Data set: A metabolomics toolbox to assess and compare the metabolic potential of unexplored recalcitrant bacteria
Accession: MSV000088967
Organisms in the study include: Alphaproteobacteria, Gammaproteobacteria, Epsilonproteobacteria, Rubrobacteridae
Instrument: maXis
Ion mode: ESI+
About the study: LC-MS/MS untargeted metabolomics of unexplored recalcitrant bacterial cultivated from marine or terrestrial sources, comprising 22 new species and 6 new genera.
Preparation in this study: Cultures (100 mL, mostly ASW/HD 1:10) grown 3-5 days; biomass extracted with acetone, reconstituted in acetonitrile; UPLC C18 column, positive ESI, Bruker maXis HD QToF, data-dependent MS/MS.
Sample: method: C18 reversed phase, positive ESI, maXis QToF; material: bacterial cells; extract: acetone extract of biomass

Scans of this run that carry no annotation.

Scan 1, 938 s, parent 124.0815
    [83.060,28%]
    [122.097,100%]

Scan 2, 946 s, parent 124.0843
    [83.060,7%]
    [108.044,4%]
    [122.096,14%]
    [124.087,100%]

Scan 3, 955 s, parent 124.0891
    [83.060,5%]
    [122.097,11%]
    [124.087,100%]

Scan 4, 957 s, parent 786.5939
    [86.096,14%]
    [125.000,11%]
    [184.073,100%]
    [185.077,5%]
    [786.601,7%]

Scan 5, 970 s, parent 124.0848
    [83.060,6%]
    [122.097,14%]
    [124.087,100%]

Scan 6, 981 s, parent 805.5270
    [625.516,5%]
    [749.507,5%]
    [805.527,100%]

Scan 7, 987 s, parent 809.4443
    [86.097,14%]
    [125.000,7%]
    [146.981,7%]
    [184.074,30%]
    [625.516,5%]
    [749.507,8%]
    [809.445,100%]

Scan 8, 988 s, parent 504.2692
    [105.070,17%]
    [502.310,5%]
    [504.269,100%]

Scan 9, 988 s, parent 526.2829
    [105.070,12%]
    [524.324,5%]
    [526.282,100%]

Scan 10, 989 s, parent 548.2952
    [105.070,15%]
    [106.074,2%]
    [133.086,3%]
    [365.144,3%]
    [457.194,3%]
    [546.337,2%]
    [548.295,100%]

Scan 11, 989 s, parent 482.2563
    [105.070,17%]
    [480.298,11%]
    [482.256,100%]

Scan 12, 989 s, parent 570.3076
    [105.070,13%]
    [133.086,2%]
    [568.350,2%]
    [570.308,100%]

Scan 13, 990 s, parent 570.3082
    [89.060,2%]
    [105.070,16%]
    [106.073,2%]
    [133.087,2%]
    [570.309,100%]

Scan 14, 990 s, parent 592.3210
    [105.070,15%]
    [133.086,3%]
    [592.322,100%]

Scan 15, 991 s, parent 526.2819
    [105.070,19%]
    [524.326,6%]
    [526.282,100%]

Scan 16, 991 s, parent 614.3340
    [89.060,3%]
    [105.070,17%]
    [614.335,100%]

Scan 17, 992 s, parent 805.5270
    [625.515,4%]
    [749.509,6%]
    [805.528,100%]

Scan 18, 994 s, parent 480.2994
    [478.282,9%]
    [478.783,6%]
    [480.298,100%]

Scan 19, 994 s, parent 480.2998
    [307.263,7%]
    [478.284,10%]
    [478.785,11%]
    [480.299,100%]

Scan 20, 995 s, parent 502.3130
    [307.265,10%]
    [500.292,7%]
    [500.796,6%]
    [502.312,100%]

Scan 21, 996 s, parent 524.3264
    [522.308,13%]
    [522.813,8%]
    [524.325,100%]

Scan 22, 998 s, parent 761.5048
    [184.075,3%]
    [307.265,4%]
    [761.504,100%]

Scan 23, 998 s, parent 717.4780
    [307.263,4%]
    [717.477,100%]

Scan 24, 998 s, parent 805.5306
    [307.264,2%]
    [625.516,2%]
    [749.513,5%]
    [805.530,100%]

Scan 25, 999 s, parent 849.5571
    [307.265,2%]
    [849.557,100%]

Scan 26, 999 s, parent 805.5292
    [307.264,3%]
    [625.520,2%]
    [749.508,2%]
    [805.530,100%]

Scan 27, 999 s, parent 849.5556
    [849.555,100%]

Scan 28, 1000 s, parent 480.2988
    [307.265,4%]
    [480.300,100%]

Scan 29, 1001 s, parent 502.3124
    [89.060,2%]
    [307.263,4%]
    [502.311,100%]

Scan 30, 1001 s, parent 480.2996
    [307.265,4%]
    [480.298,100%]

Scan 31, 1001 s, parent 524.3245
    [307.263,3%]
    [524.323,100%]

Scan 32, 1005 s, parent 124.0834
    [83.060,5%]
    [122.097,17%]
    [124.087,100%]

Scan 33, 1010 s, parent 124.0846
    [83.060,5%]
    [122.097,11%]
    [124.087,100%]

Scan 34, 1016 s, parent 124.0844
    [83.060,5%]
    [122.096,14%]
    [124.087,100%]

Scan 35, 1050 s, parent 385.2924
    [385.179,21%]
    [385.293,100%]

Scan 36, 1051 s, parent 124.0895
    [83.060,5%]
    [122.096,15%]
    [124.087,100%]

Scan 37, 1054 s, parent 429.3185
    [158.964,5%]
    [226.951,8%]
    [311.294,32%]
    [312.298,6%]
    [429.319,100%]

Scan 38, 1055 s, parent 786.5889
    [86.096,11%]
    [125.000,11%]
    [184.073,100%]
    [185.076,5%]

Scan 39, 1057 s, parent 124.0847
    [82.064,3%]
    [83.060,5%]
    [122.096,17%]
    [124.087,100%]

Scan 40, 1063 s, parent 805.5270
    [86.096,3%]
    [625.517,4%]
    [749.510,8%]
    [805.528,100%]

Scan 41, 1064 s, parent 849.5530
    [849.555,100%]

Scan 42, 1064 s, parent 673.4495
    [311.258,4%]
    [673.450,100%]

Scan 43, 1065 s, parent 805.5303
    [86.096,2%]
    [146.983,3%]
    [625.518,3%]
    [749.506,6%]
    [805.528,100%]

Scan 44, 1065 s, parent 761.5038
    [184.074,4%]
    [761.502,100%]

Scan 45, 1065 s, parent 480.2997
    [480.298,100%]

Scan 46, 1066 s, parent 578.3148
    [105.071,10%]
    [287.146,3%]
    [334.240,3%]
    [352.252,9%]
    [576.414,3%]
    [578.313,100%]

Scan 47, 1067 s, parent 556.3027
    [105.070,14%]
    [554.372,4%]
    [556.302,100%]

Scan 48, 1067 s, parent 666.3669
    [105.070,9%]
    [396.217,9%]
    [664.455,100%]
    [666.366,66%]

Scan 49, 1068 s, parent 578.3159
    [105.070,11%]
    [352.251,8%]
    [576.419,3%]
    [578.314,100%]

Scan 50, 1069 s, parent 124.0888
    [83.060,8%]
    [122.096,15%]
    [124.087,100%]

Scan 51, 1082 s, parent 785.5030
    [86.096,11%]
    [125.000,10%]
    [184.074,100%]
    [185.077,5%]
    [785.502,20%]
